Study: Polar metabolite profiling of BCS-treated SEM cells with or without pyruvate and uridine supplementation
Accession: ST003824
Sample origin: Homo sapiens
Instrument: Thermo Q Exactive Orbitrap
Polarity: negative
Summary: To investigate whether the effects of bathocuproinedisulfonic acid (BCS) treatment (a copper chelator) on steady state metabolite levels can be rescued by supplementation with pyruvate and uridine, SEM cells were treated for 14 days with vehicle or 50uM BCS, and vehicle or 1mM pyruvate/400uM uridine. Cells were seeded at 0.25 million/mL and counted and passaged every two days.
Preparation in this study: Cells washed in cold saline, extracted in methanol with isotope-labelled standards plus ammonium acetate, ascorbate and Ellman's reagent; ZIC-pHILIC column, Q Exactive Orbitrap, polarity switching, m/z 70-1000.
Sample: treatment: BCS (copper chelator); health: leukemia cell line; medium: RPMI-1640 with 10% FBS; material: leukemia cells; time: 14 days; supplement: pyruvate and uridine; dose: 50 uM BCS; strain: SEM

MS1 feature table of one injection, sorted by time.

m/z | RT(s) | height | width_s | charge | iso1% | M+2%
389.013 | 556 | 8.4e5 | 30 | - | - | -
549.058 | 556 | 7.7e5 | 15 | - | - | -
226.018 | 556 | 4.1e5 | 7 | - | - | -
256.236 | 556 | 4.1e5 | 7 | - | - | -
515.229 | 556 | 2.9e5 | 4 | - | - | -
257.981 | 557 | 9.1e5 | 4 | - | - | -
364.991 | 557 | 4.4e5 | 7 | 1 | 16 | -
542.063 | 557 | 6.3e4 | 34 | - | - | -
233.154 | 557 | 3.7e5 | 4 | - | - | -
570.998 | 558 | 7.2e5 | 4 | 1 | 23 | -
426.937 | 558 | 1.6e5 | 6 | - | - | -
259.986 | 558 | 1.5e5 | 6 | - | - | -
260.992 | 558 | 1.2e5 | 6 | - | - | -
539.026 | 558 | 1.0e5 | 4 | - | - | -
390.080 | 558 | 7.6e4 | 9 | - | - | -
566.042 | 558 | 7.5e4 | 21 | - | - | -
541.022 | 558 | 5.7e4 | 6 | - | - | -
234.991 | 558 | 7.7e5 | 4 | - | - | -
220.179 | 558 | 5.5e5 | 4 | - | - | -
390.016 | 560 | 5.4e4 | 28 | - | - | -
535.075 | 560 | 4.3e5 | 32 | 1 | 13 | -
557.058 | 560 | 2.4e5 | 6 | - | - | -
358.996 | 561 | 8.2e4 | 9 | - | - | -
563.987 | 561 | 6.7e4 | 10 | - | - | -
131.046 | 561 | 9.2e5 | 9 | - | - | -
272.089 | 561 | 4.6e5 | 43 | - | - | -
550.060 | 561 | 2.9e5 | 12 | - | - | -
529.086 | 561 | 2.8e5 | 6 | 1 | 6 | -
587.027 | 563 | 5.7e4 | 15 | - | - | -
394.018 | 563 | 2.1e5 | 4 | - | - | -
362.052 | 563 | 2.0e5 | 6 | - | - | -
359.090 | 564 | 9.5e4 | 7 | - | - | -
359.080 | 564 | 7.4e4 | 6 | - | - | -
438.022 | 564 | 6.3e4 | 37 | - | - | -
395.969 | 564 | 9.6e5 | 4 | - | - | -
257.981 | 564 | 4.3e5 | 4 | - | - | -
226.018 | 564 | 4.3e5 | 17 | - | - | -
571.054 | 564 | 3.6e5 | 14 | - | - | -
145.051 | 564 | 2.8e5 | 147 | - | - | -
397.964 | 564 | 2.3e5 | 4 | - | - | -
570.999 | 564 | 2.1e5 | 4 | - | - | -
647.139 | 564 | 1.7e5 | 4 | - | - | -
105.019 | 566 | 1.1e6 | 102 | - | - | -
175.044 | 566 | 8.0e5 | 4 | - | - | -
386.066 | 566 | 6.1e5 | 19 | 1 | 28 | -
201.021 | 566 | 5.4e5 | 9 | - | - | -
277.057 | 566 | 4.9e5 | 27 | - | - | -
188.056 | 566 | 4.0e5 | 7 | - | - | -
197.007 | 566 | 3.4e5 | 6 | - | - | -
254.991 | 566 | 3.2e5 | 6 | - | - | -
349.042 | 566 | 2.9e5 | 22 | - | - | -
389.034 | 566 | 2.5e5 | 12 | - | - | -
321.047 | 566 | 2.2e5 | 6 | - | - | -
682.132 | 566 | 2.0e5 | 9 | - | - | -
281.249 | 566 | 1.6e5 | 39 | - | - | -
489.070 | 566 | 1.5e5 | 4 | - | - | -
231.062 | 566 | 1.5e5 | 6 | - | - | -
595.011 | 566 | 1.5e5 | 7 | - | - | -
407.065 | 566 | 1.3e5 | 4 | - | - | -
372.032 | 566 | 1.3e5 | 17 | - | - | -
573.032 | 567 | 1.1e6 | 7 | 1 | 27 | 5
309.019 | 567 | 8.5e5 | 9 | 1 | 12 | -
152.989 | 567 | 8.2e5 | 111 | - | - | -
437.020 | 567 | 5.7e5 | 10 | - | - | -
381.026 | 567 | 1.6e5 | 12 | - | - | -
461.075 | 567 | 1.6e5 | 9 | - | - | -
551.069 | 567 | 1.6e5 | 27 | - | - | -
116.080 | 567 | 1.4e5 | 4 | - | - | -
436.024 | 567 | 1.3e5 | 13 | - | - | -
339.959 | 567 | 1.2e5 | 10 | - | - | -
275.092 | 567 | 1.0e5 | 10 | - | - | -
427.991 | 567 | 9.8e4 | 4 | - | - | -
315.012 | 567 | 9.0e4 | 5 | - | - | -
247.046 | 567 | 8.9e4 | 4 | - | - | -
372.066 | 567 | 7.2e4 | 13 | - | - | -
231.972 | 567 | 7.0e4 | 4 | - | - | -
229.144 | 567 | 6.3e4 | 4 | - | - | -
567.031 | 567 | 6.2e4 | 4 | - | - | -
492.873 | 567 | 5.9e4 | 3 | - | - | -
396.999 | 569 | 8.1e5 | 9 | 1 | 19 | 5
407.045 | 569 | 1.2e5 | 9 | - | - | -
128.035 | 569 | 1.3e6 | 9 | - | - | -
392.052 | 569 | 6.1e5 | 16 | - | - | -
390.036 | 569 | 6.1e5 | 10 | - | - | -
119.035 | 569 | 5.4e5 | 31 | - | - | -
369.057 | 569 | 4.2e5 | 18 | - | - | -
88.004 | 569 | 3.5e5 | 30 | - | - | -
278.998 | 569 | 2.8e5 | 11 | - | - | -
361.022 | 569 | 2.4e5 | 9 | - | - | -
409.008 | 569 | 2.0e5 | 15 | - | - | -
154.015 | 569 | 2.0e5 | 15 | - | - | -
157.051 | 569 | 1.6e5 | 94 | - | - | -
345.059 | 569 | 1.6e5 | 6 | - | - | -
230.979 | 569 | 1.2e5 | 6 | - | - | -
249.170 | 569 | 1.2e5 | 6 | - | - | -
233.030 | 569 | 1.1e5 | 4 | - | - | -
453.015 | 569 | 1.1e5 | 6 | - | - | -
227.021 | 569 | 9.9e4 | 5 | - | - | -
587.050 | 569 | 7.8e4 | 6 | - | - | -
507.080 | 569 | 6.6e4 | 4 | - | - | -
382.965 | 569 | 6.2e4 | 6 | - | - | -
346.042 | 569 | 6.0e4 | 22 | - | - | -
295.885 | 569 | 6.0e4 | 7 | - | - | -
558.065 | 569 | 5.7e4 | 9 | - | - | -
249.025 | 569 | 5.5e4 | 3 | - | - | -
382.063 | 569 | 5.4e4 | 4 | - | - | -
408.060 | 570 | 2.6e5 | 13 | - | - | -
277.144 | 570 | 1.3e5 | 100 | - | - | -
353.009 | 570 | 1.1e5 | 9 | - | - | -
402.048 | 570 | 5.7e4 | 9 | - | - | -
218.031 | 570 | 4.2e5 | 48 | - | - | -
115.040 | 570 | 3.6e5 | 375 | - | - | -
129.056 | 570 | 2.9e5 | 182 | - | - | -
167.005 | 570 | 2.3e5 | 33 | - | - | -
327.034 | 570 | 1.9e5 | 9 | 1 | 9 | -
169.016 | 570 | 1.6e5 | 25 | - | - | -
124.023 | 570 | 1.3e5 | 28 | - | - | -
123.009 | 570 | 1.3e5 | 6 | - | - | -
152.035 | 570 | 1.1e5 | 15 | - | - | -
589.026 | 570 | 9.8e4 | 9 | 1 | 43 | -
175.048 | 570 | 9.3e4 | 6 | - | - | -
239.129 | 570 | 8.6e4 | 4 | - | - | -
220.147 | 570 | 8.3e4 | 9 | - | - | -
399.078 | 570 | 8.1e4 | 15 | - | - | -
262.018 | 570 | 7.6e4 | 9 | - | - | -
322.981 | 570 | 7.3e4 | 10 | - | - | -
111.020 | 570 | 7.1e4 | 7 | - | - | -
225.150 | 570 | 6.9e4 | 9 | - | - | -
406.032 | 570 | 6.8e4 | 7 | - | - | -
278.060 | 570 | 6.5e4 | 10 | - | - | -
545.082 | 570 | 6.1e4 | 10 | - | - | -
100.040 | 570 | 5.8e4 | 19 | - | - | -
121.029 | 572 | 9.4e5 | 75 | - | - | -
155.000 | 572 | 3.8e5 | 7 | - | - | -
305.051 | 572 | 3.3e5 | 23 | - | - | -
227.202 | 572 | 2.7e5 | 176 | - | - | -
323.062 | 572 | 2.5e5 | 20 | - | - | -
127.999 | 572 | 2.2e5 | 15 | - | - | -
187.098 | 572 | 1.7e5 | 166 | - | - | -
237.124 | 572 | 1.4e5 | 138 | - | - | -
213.186 | 572 | 1.3e5 | 167 | - | - | -
126.020 | 572 | 1.3e5 | 24 | - | - | -
471.026 | 572 | 1.1e5 | 13 | - | - | -
261.073 | 572 | 1.0e5 | 15 | - | - | -
228.997 | 572 | 8.7e4 | 6 | - | - | -
123.015 | 572 | 8.4e4 | 19 | - | - | -
113.061 | 572 | 7.9e4 | 7 | - | - | -
405.029 | 572 | 7.3e4 | 9 | - | - | -
221.082 | 572 | 6.2e4 | 3 | - | - | -
251.165 | 572 | 6.1e4 | 6 | - | - | -
278.002 | 572 | 6.0e4 | 12 | - | - | -
104.035 | 573 | 7.1e5 | 10 | - | - | -
535.026 | 573 | 2.1e5 | 24 | - | - | -
137.024 | 573 | 1.7e5 | 40 | - | - | -
353.054 | 573 | 1.6e5 | 13 | - | - | -
185.155 | 573 | 1.5e5 | 172 | - | - | -
183.103 | 573 | 1.4e5 | 101 | - | - | -
390.049 | 573 | 1.4e5 | 13 | - | - | -
146.025 | 573 | 1.2e5 | 31 | - | - | -
347.043 | 573 | 1.2e5 | 15 | - | - | -
199.134 | 573 | 9.6e4 | 18 | - | - | -
102.020 | 573 | 9.3e4 | 25 | - | - | -
174.013 | 573 | 8.7e4 | 24 | - | - | -
173.046 | 573 | 7.2e4 | 6 | - | - | -
291.160 | 573 | 7.1e4 | 13 | - | - | -
213.982 | 575 | 6.1e5 | 37 | - | - | -
74.025 | 575 | 4.0e5 | 12 | - | - | -
344.061 | 575 | 4.0e5 | 10 | - | - | -
175.089 | 575 | 2.4e5 | 7 | - | - | -
108.042 | 575 | 1.7e5 | 9 | - | - | -
116.035 | 575 | 1.1e5 | 80 | - | - | -
138.014 | 575 | 7.6e4 | 34 | - | - | -
337.041 | 575 | 7.3e4 | 13 | - | - | -
77.028 | 575 | 7.1e4 | 9 | - | - | -
109.041 | 575 | 7.0e4 | 12 | - | - | -
366.971 | 575 | 6.9e4 | 4 | - | - | -
246.023 | 575 | 6.7e4 | 17 | - | - | -
372.971 | 575 | 6.7e4 | 8 | - | - | -
265.020 | 575 | 6.4e4 | 4 | - | - | -
428.058 | 575 | 6.3e4 | 6 | - | - | -
265.056 | 575 | 5.9e4 | 6 | - | - | -
194.997 | 575 | 5.8e4 | 6 | - | - | -
366.042 | 576 | 7.8e4 | 9 | - | - | -
331.054 | 576 | 6.4e4 | 9 | - | - | -
102.056 | 576 | 7.5e5 | 10 | - | - | -
315.081 | 576 | 3.7e5 | 8 | 1 | 24 | -
390.080 | 576 | 1.9e5 | 9 | 1 | 19 | -
197.977 | 576 | 1.8e5 | 16 | - | - | -
98.025 | 576 | 1.8e5 | 109 | - | - | -
241.217 | 576 | 1.4e5 | 108 | - | - | -
366.068 | 576 | 1.2e5 | 15 | - | - | -
319.048 | 576 | 1.1e5 | 9 | - | - | -
409.099 | 576 | 9.3e4 | 7 | - | - | -
380.047 | 576 | 8.8e4 | 20 | - | - | -
425.004 | 576 | 8.7e4 | 9 | - | - | -
155.071 | 576 | 8.4e4 | 19 | - | - | -
184.002 | 576 | 7.3e4 | 6 | - | - | -
276.073 | 576 | 7.0e4 | 7 | - | - | -
315.069 | 576 | 7.0e4 | 6 | - | - | -
133.014 | 576 | 6.7e4 | 7 | - | - | -
